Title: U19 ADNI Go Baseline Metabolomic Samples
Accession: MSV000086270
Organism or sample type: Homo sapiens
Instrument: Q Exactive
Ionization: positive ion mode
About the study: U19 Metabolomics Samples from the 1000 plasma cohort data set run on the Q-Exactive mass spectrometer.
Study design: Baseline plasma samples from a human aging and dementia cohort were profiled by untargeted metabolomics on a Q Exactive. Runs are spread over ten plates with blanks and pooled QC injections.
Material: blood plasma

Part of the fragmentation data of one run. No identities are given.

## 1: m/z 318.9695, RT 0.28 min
ms2 = [
    (80.9483,74),
    (82.9454,18),
    (135.0027,5),
    (138.9063,17),
    (140.9034,8),
    (191.0401,2),
    (203.0523,100),
    (204.0557,6)
]

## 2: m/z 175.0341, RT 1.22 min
ms2 = [
    (55.9351,13),
    (72.0814,8),
    (88.9689,11),
    (97.0080,23),
    (106.9921,63),
    (107.9505,9),
    (125.0025,100),
    (125.9610,7),
    (128.9507,62),
    (129.0913,10),
    (135.9452,22),
    (146.0600,11),
    (146.9612,29),
    (153.9558,9),
    (158.0027,44),
    (158.9613,11),
    (166.0291,8),
    (175.0340,29)
]

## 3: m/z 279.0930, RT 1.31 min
ms2 = [
    (53.9703,2),
    (63.0685,2),
    (66.9289,2),
    (80.9483,12),
    (82.9453,4),
    (83.0529,2),
    (90.9770,2),
    (120.0810,4),
    (149.0233,7),
    (152.0242,2),
    (163.0839,3),
    (164.9205,7),
    (175.0341,4),
    (193.8602,2),
    (219.0566,20),
    (220.0601,3),
    (279.0930,100)
]

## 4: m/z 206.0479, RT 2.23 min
ms2 = [
    (52.9721,5),
    (59.0499,7),
    (61.0720,4),
    (66.9655,4),
    (82.1187,5),
    (84.9602,100),
    (102.9706,20),
    (103.8639,5),
    (115.0930,5),
    (116.0529,10),
    (120.9810,5),
    (125.9862,27),
    (143.9011,5),
    (143.9967,41),
    (147.0802,5),
    (184.9696,11)
]

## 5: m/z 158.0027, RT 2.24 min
ms2 = [
    (55.9351,43),
    (72.0814,7),
    (72.9377,17),
    (78.9975,17),
    (88.9688,12),
    (90.9481,14),
    (97.0079,49),
    (106.9922,89),
    (107.9507,16),
    (113.9638,64),
    (114.9715,5),
    (125.0025,100),
    (125.9610,9),
    (128.9507,57),
    (131.9742,27),
    (135.9452,27),
    (146.9612,15),
    (153.9556,9)
]

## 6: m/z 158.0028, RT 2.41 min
ms2 = [
    (55.9351,33),
    (72.0814,7),
    (72.9377,14),
    (78.9976,17),
    (88.9690,6),
    (90.9481,11),
    (90.9770,18),
    (97.0080,44),
    (98.0968,7),
    (106.9922,84),
    (107.9506,9),
    (113.9638,58),
    (125.0025,100),
    (128.9507,54),
    (131.9742,25),
    (135.9453,24),
    (146.9612,17),
    (153.9559,7)
]

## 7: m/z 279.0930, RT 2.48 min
ms2 = [
    (52.0662,2),
    (80.9483,22),
    (82.9454,7),
    (86.0969,4),
    (90.9771,5),
    (149.0232,5),
    (156.0109,3),
    (164.9202,5),
    (219.0569,18),
    (220.0600,3),
    (233.9931,2),
    (239.1947,2),
    (252.0170,3),
    (279.0928,100)
]

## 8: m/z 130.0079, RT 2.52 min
ms2 = [
    (71.9299,6),
    (72.9378,6),
    (78.9976,10),
    (84.0449,14),
    (84.0813,15),
    (86.0968,6),
    (87.0045,100),
    (88.0047,8),
    (88.0237,11),
    (88.9531,12),
    (89.9403,7),
    (90.9481,6),
    (96.0098,15),
    (97.0079,49),
    (107.9506,13),
    (113.9639,76),
    (120.0237,9),
    (125.9610,10)
]

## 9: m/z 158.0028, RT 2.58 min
ms2 = [
    (55.9352,34),
    (72.0814,10),
    (72.9377,11),
    (78.9976,19),
    (90.9481,12),
    (90.9771,23),
    (97.0080,48),
    (98.0967,8),
    (106.9922,81),
    (107.9506,9),
    (113.9639,53),
    (125.0026,100),
    (125.9611,7),
    (128.9508,45),
    (131.9742,22),
    (135.9453,23),
    (146.9611,16),
    (153.9558,6)
]

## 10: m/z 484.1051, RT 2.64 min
ms2 = [
    (53.8934,3),
    (73.0768,4),
    (78.9138,4),
    (84.0600,3),
    (130.0951,4),
    (148.0506,17),
    (176.0818,100),
    (177.0849,7),
    (186.8002,5),
    (205.1081,14),
    (272.9515,4),
    (312.2057,4),
    (383.9319,4),
    (404.1474,9)
]

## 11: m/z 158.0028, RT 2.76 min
ms2 = [
    (55.9351,25),
    (72.0814,13),
    (72.9378,10),
    (78.9976,15),
    (88.9689,8),
    (90.9480,8),
    (90.9771,27),
    (97.0080,46),
    (98.0968,8),
    (106.9922,77),
    (107.9507,7),
    (113.9639,50),
    (125.0026,100),
    (125.9610,4),
    (128.9508,43),
    (131.9742,20),
    (135.9453,23),
    (146.9612,16)
]

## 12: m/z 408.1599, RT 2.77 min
ms2 = [
    (58.9804,6),
    (80.9484,16),
    (90.9771,30),
    (91.8860,7),
    (136.0503,16),
    (164.0816,8),
    (166.0610,44),
    (194.0922,100),
    (195.0954,8),
    (210.0870,20),
    (212.1032,8),
    (215.1218,8),
    (221.1841,9),
    (247.7338,9),
    (328.3744,8),
    (390.1692,18)
]

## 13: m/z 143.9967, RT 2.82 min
ms2 = [
    (56.9656,3),
    (58.0660,5),
    (72.0814,18),
    (84.9602,90),
    (85.0766,3),
    (97.0082,5),
    (98.0606,3),
    (98.0969,3),
    (100.1124,100),
    (102.9706,22),
    (103.9559,6),
    (114.1153,52),
    (115.1189,5),
    (116.9724,4),
    (120.0237,23),
    (120.9809,7),
    (121.9662,19),
    (122.0192,10)
]

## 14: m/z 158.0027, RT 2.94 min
ms2 = [
    (55.9351,25),
    (72.0813,17),
    (72.9377,13),
    (78.9975,18),
    (88.9689,6),
    (90.9481,12),
    (90.9770,32),
    (97.0079,55),
    (98.0967,12),
    (106.9922,83),
    (107.9506,8),
    (113.9638,39),
    (125.0025,100),
    (128.9507,39),
    (131.9741,20),
    (135.9453,21),
    (146.9612,15),
    (153.9557,5)
]

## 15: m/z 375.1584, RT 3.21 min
ms2 = [
    (59.0370,5),
    (68.9208,6),
    (72.9366,6),
    (85.0919,7),
    (90.9771,13),
    (96.9957,6),
    (147.0692,6),
    (148.0503,39),
    (149.0541,9),
    (176.0816,100),
    (177.0853,21),
    (294.2034,7),
    (375.1580,42)
]

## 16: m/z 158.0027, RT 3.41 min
ms2 = [
    (55.9351,21),
    (70.0658,7),
    (72.0814,27),
    (72.9378,8),
    (78.9976,12),
    (88.9690,6),
    (90.9483,8),
    (90.9771,54),
    (97.0079,48),
    (98.0968,16),
    (106.9922,84),
    (107.9508,6),
    (113.9638,36),
    (125.0025,100),
    (128.9508,25),
    (131.9741,20),
    (135.9452,13),
    (146.9615,8)
]

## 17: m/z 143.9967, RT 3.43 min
ms2 = [
    (58.0659,4),
    (62.9298,4),
    (72.0814,18),
    (84.9602,53),
    (85.0766,3),
    (97.0078,2),
    (98.0603,3),
    (98.0968,3),
    (100.1124,100),
    (101.1157,4),
    (102.9705,13),
    (103.9559,7),
    (114.1153,35),
    (115.1187,4),
    (120.0236,11),
    (120.9811,5),
    (121.9663,24),
    (122.0193,3)
]

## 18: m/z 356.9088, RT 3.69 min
ms2 = [
    (54.0410,6),
    (64.9781,9),
    (76.0417,7),
    (80.9486,8),
    (82.9455,8),
    (90.9771,100),
    (96.9222,9),
    (164.9202,8),
    (193.8729,7),
    (220.9343,61),
    (288.9216,28),
    (310.2239,6),
    (313.2437,6)
]

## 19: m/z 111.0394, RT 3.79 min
ms2 = [
    (55.0549,3),
    (56.9655,15),
    (60.0451,7),
    (70.0658,18),
    (72.9377,6),
    (79.0185,13),
    (83.0497,3),
    (87.0045,100),
    (88.0046,29),
    (88.0236,13),
    (89.0024,16),
    (96.0098,14),
    (97.0098,14),
    (98.0075,5),
    (100.0246,4),
    (101.0794,3),
    (102.0223,3),
    (105.0035,5)
]

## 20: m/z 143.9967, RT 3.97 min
ms2 = [
    (56.9655,2),
    (58.0658,4),
    (62.9297,6),
    (72.0814,19),
    (84.9602,41),
    (88.0235,2),
    (97.0079,3),
    (98.0605,3),
    (98.0968,4),
    (100.1124,100),
    (101.1157,3),
    (102.9706,7),
    (103.9558,10),
    (114.1153,22),
    (120.0236,6),
    (120.9808,3),
    (121.9662,43),
    (122.0193,4)
]

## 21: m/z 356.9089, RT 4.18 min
ms2 = [
    (55.9056,4),
    (63.9928,4),
    (66.9880,4),
    (73.0874,5),
    (74.0866,5),
    (77.9778,4),
    (80.9484,7),
    (82.9453,5),
    (90.9770,100),
    (96.9222,8),
    (142.0437,4),
    (157.0210,4),
    (195.9617,5),
    (220.9344,61),
    (271.0714,5),
    (288.9213,25),
    (330.1842,5)
]

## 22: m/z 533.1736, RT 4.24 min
ms2 = [
    (58.0029,6),
    (72.9678,5),
    (74.0242,28),
    (85.1169,5),
    (95.0965,6),
    (117.0701,27),
    (139.0019,6),
    (139.0554,6),
    (178.0860,100),
    (179.0896,8),
    (220.9821,6),
    (237.1813,5),
    (262.9228,8),
    (310.9563,6),
    (344.7814,6),
    (374.8513,7),
    (386.7099,6),
    (506.4214,7)
]

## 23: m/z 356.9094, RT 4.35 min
ms2 = [
    (80.9483,14),
    (82.9454,6),
    (90.9771,100),
    (135.0646,4),
    (164.9197,5),
    (212.0986,4),
    (220.9342,70),
    (221.9373,4),
    (288.9220,26),
    (289.0808,5),
    (323.9290,4)
]

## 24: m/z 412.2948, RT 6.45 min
ms2 = [
    (80.9483,29),
    (82.9455,13),
    (90.9771,53),
    (104.9388,5),
    (122.9768,4),
    (140.0680,6),
    (158.9643,12),
    (216.9224,9),
    (218.9199,4),
    (226.9521,5),
    (313.6946,4),
    (376.3183,100),
    (377.3216,24)
]

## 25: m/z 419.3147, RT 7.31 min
ms2 = [
    (57.0706,32),
    (70.9939,5),
    (71.0861,74),
    (80.9484,11),
    (82.9454,7),
    (85.1017,44),
    (125.9572,5),
    (145.0459,6),
    (149.0232,100),
    (150.0268,8),
    (171.1370,5),
    (358.9841,6)
]

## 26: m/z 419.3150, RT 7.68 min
ms2 = [
    (57.0706,34),
    (58.0739,2),
    (71.0861,71),
    (72.0894,4),
    (85.1016,45),
    (86.1050,3),
    (149.0231,100),
    (150.0265,9),
    (167.0336,3)
]

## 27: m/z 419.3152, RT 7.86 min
ms2 = [
    (57.0706,31),
    (71.0861,60),
    (85.1016,36),
    (86.1052,2),
    (127.1481,2),
    (149.0232,100),
    (150.0264,9)
]

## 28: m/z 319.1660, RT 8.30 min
ms2 = [
    (90.9770,6),
    (182.8941,2),
    (184.8887,51),
    (213.1132,2),
    (252.8758,7),
    (278.1400,1),
    (319.1661,100)
]

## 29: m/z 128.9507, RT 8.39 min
ms2 = [
    (77.9993,7),
    (86.0068,7),
    (87.0045,100),
    (96.0097,13),
    (111.9685,4),
    (112.9670,4),
    (113.9638,65)
]

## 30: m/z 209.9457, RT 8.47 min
ms2 = [
    (64.0166,29),
    (80.9484,16),
    (84.9602,100),
    (85.9635,10),
    (86.9563,20),
    (88.9532,18),
    (102.9706,20),
    (125.9865,20),
    (126.9897,18),
    (128.0193,18),
    (143.9970,22),
    (144.9826,10),
    (145.0003,13),
    (146.0298,94),
    (147.0252,11),
    (147.0309,14),
    (151.0390,15),
    (169.0459,8)
]

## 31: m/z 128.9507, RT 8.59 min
ms2 = [
    (77.9992,8),
    (86.0068,6),
    (87.0044,100),
    (96.0096,11),
    (111.9685,5),
    (113.9638,67)
]
